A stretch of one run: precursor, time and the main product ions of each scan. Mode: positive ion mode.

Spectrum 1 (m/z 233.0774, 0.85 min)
208.9646 27
233.0771 100

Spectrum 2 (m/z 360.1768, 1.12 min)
150.0076 18
163.0732 100
164.0772 24
199.0586 20
285.0744 19
293.7302 6
325.2191 19
331.2118 19
332.2237 22

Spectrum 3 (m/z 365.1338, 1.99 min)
101.0648 25
148.0718 5
181.0794 27
214.1639 8
237.0455 27
243.0963 16
277.9830 5
294.8874 15
311.0847 16
323.1454 26
329.3214 5
346.9118 20
347.1863 24
347.3148 20
365.1346 100

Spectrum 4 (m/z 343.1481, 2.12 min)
75.8801 5
105.0375 23
106.0419 30
114.9667 19
158.8011 19
163.0757 100
164.0870 16
258.0499 15
277.1471 17
337.1266 19
341.1939 13

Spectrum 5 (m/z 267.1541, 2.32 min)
99.0474 93
109.1034 100
136.0874 86
153.0919 54
189.1242 82
213.8881 54
221.0656 89
231.1023 79
233.0804 79

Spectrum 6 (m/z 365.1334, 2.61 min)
163.0809 24
167.0982 31
229.0534 9
256.1277 31
283.0230 24
309.2298 31
313.1997 14
348.1522 22
365.1337 100

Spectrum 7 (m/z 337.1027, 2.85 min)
117.0906 8
135.0900 13
181.0504 11
209.1291 7
224.0986 7
253.0617 8
261.0599 5
271.0481 6
319.0922 12
319.2595 6
335.2102 8
337.1037 100

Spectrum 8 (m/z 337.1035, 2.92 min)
101.0671 5
138.9080 4
165.0964 8
181.0798 7
215.8639 4
218.8675 8
275.0858 7
297.1700 7
333.8878 5
335.1882 7
335.2174 8
337.1036 100

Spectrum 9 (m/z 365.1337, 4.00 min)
117.0905 26
287.0577 14
298.9370 19
307.1531 26
340.0326 18
341.0653 20
347.2832 15
365.1335 100

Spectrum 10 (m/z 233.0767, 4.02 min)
151.9377 12
191.0315 17
215.0245 12
230.0125 11
233.0775 100

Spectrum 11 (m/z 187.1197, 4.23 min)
83.0470 13
123.1161 14
137.0226 12
149.9830 12
155.9781 12
163.0302 7
163.9699 10
187.1209 100

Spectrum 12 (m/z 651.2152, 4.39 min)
176.0267 16
280.1198 12
303.9443 17
337.1048 100
337.1532 20
338.1063 25
341.0883 11
365.1400 32
383.1472 19
427.1444 19
473.2983 15
505.8933 10
531.9907 23
539.2266 11
552.0283 8
564.0717 12
568.0185 16
576.9958 15

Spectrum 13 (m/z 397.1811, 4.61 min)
160.9901 7
190.9966 9
256.0904 10
287.1295 6
311.1389 13
324.3330 5
337.1060 15
351.1735 8
359.0317 5
360.2705 8
379.0809 12
381.0999 8
395.2184 5
397.1835 100

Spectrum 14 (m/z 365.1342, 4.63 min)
243.0979 15
307.1687 12
307.3083 16
343.0561 14
345.0471 10
349.0948 14
358.0294 10
362.8766 11
363.2219 22
365.1345 100

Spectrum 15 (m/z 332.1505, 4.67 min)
139.1147 11
141.0499 28
149.0598 100
150.0611 27
171.1178 21
235.0818 12
259.1265 21
269.8626 24
289.0592 17
293.1365 17
315.0958 14

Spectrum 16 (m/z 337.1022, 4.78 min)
83.0834 8
197.1245 8
246.8875 9
262.8651 8
274.0434 5
283.0671 9
335.1958 9
335.2542 9
337.1044 100

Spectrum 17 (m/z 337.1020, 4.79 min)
159.9831 10
209.0744 10
224.1761 12
225.0925 10
246.0775 15
265.0099 12
269.1236 6
270.8678 5
319.8646 9
337.1051 100

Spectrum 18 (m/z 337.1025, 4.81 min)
224.8922 7
236.1392 5
258.9563 3
264.9547 10
298.0219 6
319.2663 5
319.3019 9
321.0409 4
335.0131 7
335.2610 5
337.1046 100

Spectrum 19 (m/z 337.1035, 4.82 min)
150.0830 9
277.1739 6
299.0955 8
321.1372 7
335.1808 12
337.1036 100

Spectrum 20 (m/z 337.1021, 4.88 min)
203.0623 12
210.1872 8
222.9253 11
223.0948 8
303.2705 9
335.2099 11
337.1067 100

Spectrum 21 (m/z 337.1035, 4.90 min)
129.0867 9
160.9897 10
165.0887 13
165.1245 6
184.0423 11
233.2288 3
234.0629 11
265.0260 10
314.0605 15
321.1658 5
321.1944 9
337.1037 100

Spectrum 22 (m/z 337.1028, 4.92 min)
105.0314 5
135.0831 7
223.0832 11
232.9705 2
291.0126 7
291.1893 10
319.1705 6
335.1774 8
337.1054 100

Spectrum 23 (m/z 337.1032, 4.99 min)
116.1096 10
209.0679 7
216.0388 5
227.1250 5
231.1676 9
233.0763 6
238.8885 7
240.0164 10
242.1407 9
277.0041 5
319.2085 4
332.8651 3
335.1847 10
337.1051 100

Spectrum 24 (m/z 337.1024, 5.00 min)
124.0899 7
125.1170 10
136.0531 13
138.0501 6
175.1104 12
200.1607 10
215.1120 9
225.1366 9
242.1377 8
318.1777 9
332.8144 10
335.2283 12
337.1030 100

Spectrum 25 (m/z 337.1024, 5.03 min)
124.1124 6
136.0336 7
136.0550 8
178.1466 11
187.9342 7
204.9882 7
207.1351 10
236.9785 5
242.1445 5
318.1820 5
321.2872 5
331.2077 4
333.9752 5
335.2064 6
337.1037 100

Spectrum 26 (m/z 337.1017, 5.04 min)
124.1123 12
136.0497 7
157.0218 7
199.9948 8
213.1191 9
227.1134 4
247.0747 5
277.1339 6
281.1365 7
287.0610 5
292.1241 5
297.2006 6
300.8924 5
308.1241 5
317.2268 5
335.1805 6
335.2206 3
337.1045 100

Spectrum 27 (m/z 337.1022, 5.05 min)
119.9698 3
123.1160 6
135.0574 5
139.1263 5
193.1488 9
203.0680 5
225.1341 6
225.9566 4
226.1512 5
243.0532 5
251.9412 7
282.8355 3
313.3761 6
319.2271 4
335.0422 5
335.3266 3
335.3995 7
337.1043 100

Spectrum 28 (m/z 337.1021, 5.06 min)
115.1081 8
123.1164 9
197.0157 8
223.0896 7
268.8694 6
276.1776 6
296.3268 6
309.2203 7
317.1322 5
331.2194 8
335.2201 8
337.1058 100

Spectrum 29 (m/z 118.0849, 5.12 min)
96.0963 9
118.0845 100

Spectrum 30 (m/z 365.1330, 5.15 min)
114.9881 100
243.1059 77
363.1552 55
363.2350 64

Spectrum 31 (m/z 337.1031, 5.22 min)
132.9872 12
251.0696 10
280.9532 8
293.2044 9
303.1492 7
319.2557 2
322.2052 9
335.1444 11
337.1064 100

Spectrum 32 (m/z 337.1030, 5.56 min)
99.0430 11
221.1120 10
277.1768 9
335.1111 12
337.1030 100

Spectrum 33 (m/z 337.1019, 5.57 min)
101.0508 10
164.1072 6
208.1046 6
240.8874 7
257.0685 11
301.2030 6
303.0307 7
320.0633 6
334.2110 4
335.1801 4
335.3843 5
337.1031 100

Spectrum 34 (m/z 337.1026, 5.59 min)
166.1293 9
212.9160 7
242.2004 5
263.1233 10
294.7206 10
315.1097 10
318.1502 5
319.1883 12
335.2065 11
337.1052 100

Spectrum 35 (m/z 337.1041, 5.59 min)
159.1151 10
260.9566 10
302.0543 11
318.0752 13
319.2840 7
335.1879 5
335.2207 15
337.1042 100

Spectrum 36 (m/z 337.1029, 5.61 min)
120.1420 5
235.0871 8
277.1368 7
301.0370 7
301.1304 8
333.6760 5
335.1891 9
337.1051 100

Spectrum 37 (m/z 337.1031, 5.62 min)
187.1108 8
221.1511 10
256.1346 7
264.1808 10
291.1180 5
301.0934 5
319.2773 8
333.0844 4
335.1082 4
335.1775 7
335.2286 7
337.1064 100

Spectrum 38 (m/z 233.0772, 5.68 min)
191.9304 21
233.0781 100

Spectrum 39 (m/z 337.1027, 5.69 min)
146.9571 2
181.0932 8
195.1413 5
239.0617 8
253.2043 6
281.1370 6
299.1715 10
307.1465 5
335.1810 8
337.1053 100

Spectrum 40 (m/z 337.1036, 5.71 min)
137.1345 9
222.0788 10
233.1619 10
300.1332 5
315.7993 5
319.2451 9
337.1037 100

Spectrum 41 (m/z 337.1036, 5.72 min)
245.0785 9
251.2556 10
268.7803 7
277.2102 7
297.2144 7
320.9978 7
332.2447 6
335.0421 8
335.1441 9
335.2389 5
337.1045 100

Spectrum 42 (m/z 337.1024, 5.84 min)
91.0684 2
214.1175 10
217.9461 2
240.1835 6
246.0116 7
260.0404 9
332.7422 7
335.2170 7
337.1038 100

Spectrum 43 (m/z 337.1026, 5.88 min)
159.1179 17
185.1546 23
264.2003 17
319.1885 16
337.1043 100

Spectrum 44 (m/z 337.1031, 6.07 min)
88.0456 5
117.0906 10
191.0567 9
277.1773 7
281.1268 13
300.8927 3
303.0210 9
320.2885 12
326.0416 6
329.0764 8
335.1736 9
337.1029 100

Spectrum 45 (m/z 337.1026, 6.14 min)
223.0836 11
285.0983 8
294.0378 6
320.1254 8
322.8320 11
337.1040 100

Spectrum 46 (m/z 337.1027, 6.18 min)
99.0412 12
141.9880 13
188.0217 6
258.8669 8
280.1995 12
333.7243 6
337.1049 100

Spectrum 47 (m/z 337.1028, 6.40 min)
123.1185 12
220.8582 11
292.2203 10
294.1230 7
309.2201 4
311.0684 7
320.1537 5
335.1451 7
337.1062 100

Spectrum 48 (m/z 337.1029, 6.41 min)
238.8033 2
277.1179 11
307.0455 7
319.2632 14
322.8672 2
335.1776 7
337.1047 100

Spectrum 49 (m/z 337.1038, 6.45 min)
92.9251 2
159.0824 4
195.0604 9
270.1043 5
275.0823 10
301.1931 9
314.8372 7
317.0177 5
335.1332 9
335.1770 7
335.2171 7
337.1035 100

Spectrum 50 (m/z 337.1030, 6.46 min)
137.0948 7
156.9795 8
172.9171 8
180.0413 10
182.0967 8
187.7867 2
207.0891 7
293.0882 4
307.1985 8
319.2199 6
321.1406 5
335.1624 5
335.2171 7
337.1057 100

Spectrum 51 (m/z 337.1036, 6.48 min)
115.1121 12
136.1335 2
193.0299 2
218.7467 8
239.9214 10
318.9319 6
327.1392 14
335.1772 6
337.1041 100

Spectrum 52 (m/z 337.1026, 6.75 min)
183.0873 7
211.8973 7
220.9438 8
223.0892 7
296.1858 8
301.1936 7
335.1557 6
337.1046 100

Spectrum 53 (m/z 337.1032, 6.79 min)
235.9160 10
240.8726 8
296.3057 6
312.9993 7
335.1628 6
335.1920 4
335.2175 8
337.1051 100

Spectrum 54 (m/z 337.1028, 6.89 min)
217.0387 9
235.0418 12
315.1555 10
337.1050 100

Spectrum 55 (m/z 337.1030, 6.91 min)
151.0626 8
162.1157 7
225.1127 7
277.0142 12
277.1070 6
282.9924 9
284.2837 7
296.0272 5
335.1691 6
337.1019 100

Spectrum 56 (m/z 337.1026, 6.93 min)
150.1339 2
277.2163 6
295.0582 6
321.1578 8
337.1038 100

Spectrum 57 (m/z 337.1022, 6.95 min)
179.0252 8
193.0857 7
240.2707 8
300.1615 9
319.2956 8
331.7559 4
334.9666 7
335.2618 7
337.1054 100

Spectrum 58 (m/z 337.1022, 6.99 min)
203.0396 7
318.0327 4
319.8109 5
337.1054 100

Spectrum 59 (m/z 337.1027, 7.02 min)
75.9895 2
189.9765 11
201.9715 11
281.1270 4
288.7680 6
318.9464 9
334.1646 2
335.1884 5
337.1039 100

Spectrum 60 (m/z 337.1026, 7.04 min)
109.0763 8
159.0026 4
203.0744 6
207.1243 5
222.0824 10
276.2373 8
294.1096 7
303.0981 8
313.2220 8
321.3595 4
335.1855 4
335.2220 8
335.2949 2
337.1067 100

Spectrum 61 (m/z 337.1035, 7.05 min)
125.0195 7
173.1349 9
187.0592 10
217.8643 8
260.8318 8
276.8728 6
335.1924 7
335.2325 6
337.1055 100

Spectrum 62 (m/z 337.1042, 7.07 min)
146.0678 10
262.1554 10
284.0096 9
333.3537 4
335.2289 6
337.1053 100

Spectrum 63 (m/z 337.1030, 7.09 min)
245.0228 3
275.8197 11
278.2428 8
293.3410 4
293.9041 10
303.2951 9
335.2466 9
337.1032 100

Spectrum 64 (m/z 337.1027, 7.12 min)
286.8629 6
330.3898 4
335.1925 3
337.1046 100

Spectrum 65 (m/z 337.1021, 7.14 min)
156.0702 3
212.8753 12
281.8152 7
296.1650 12
304.0619 16
313.0415 15
335.1769 9
337.1044 100

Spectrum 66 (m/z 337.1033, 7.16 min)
175.1345 19
191.8695 10
199.0891 10
199.1481 13
203.0652 9
207.1408 17
207.2211 7
221.9690 16
259.8673 12
335.1954 21
337.1042 100

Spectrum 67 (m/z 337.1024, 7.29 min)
275.1871 5
288.9968 5
307.2184 5
313.8864 10
335.3947 8
337.1030 100

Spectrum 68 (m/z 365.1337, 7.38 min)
87.0449 27
347.3204 12
363.3262 12
365.1353 100

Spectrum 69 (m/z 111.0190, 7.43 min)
109.0158 100

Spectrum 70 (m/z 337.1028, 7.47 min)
151.0921 10
229.8799 9
256.2870 7
260.9854 7
323.1349 2
335.1768 7
335.2205 7
337.1055 100

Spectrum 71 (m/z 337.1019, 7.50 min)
258.8691 11
333.2830 6
335.1908 10
335.2491 14
337.1036 100

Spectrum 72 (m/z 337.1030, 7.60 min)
125.0952 13
277.2010 6
315.1384 7
335.1798 10
337.1039 100

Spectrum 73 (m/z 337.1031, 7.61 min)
195.0914 10
309.2269 12
332.9355 6
337.1053 100

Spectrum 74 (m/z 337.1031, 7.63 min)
222.1204 2
243.1279 4
291.8625 6
298.0634 5
313.1472 6
335.0461 5
335.1919 8
337.1044 100

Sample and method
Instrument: maXis
Study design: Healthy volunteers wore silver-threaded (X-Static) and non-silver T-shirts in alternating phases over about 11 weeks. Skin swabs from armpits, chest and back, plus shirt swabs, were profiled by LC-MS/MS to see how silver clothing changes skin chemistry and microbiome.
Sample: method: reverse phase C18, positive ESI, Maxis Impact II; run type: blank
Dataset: Lululemon clothes study
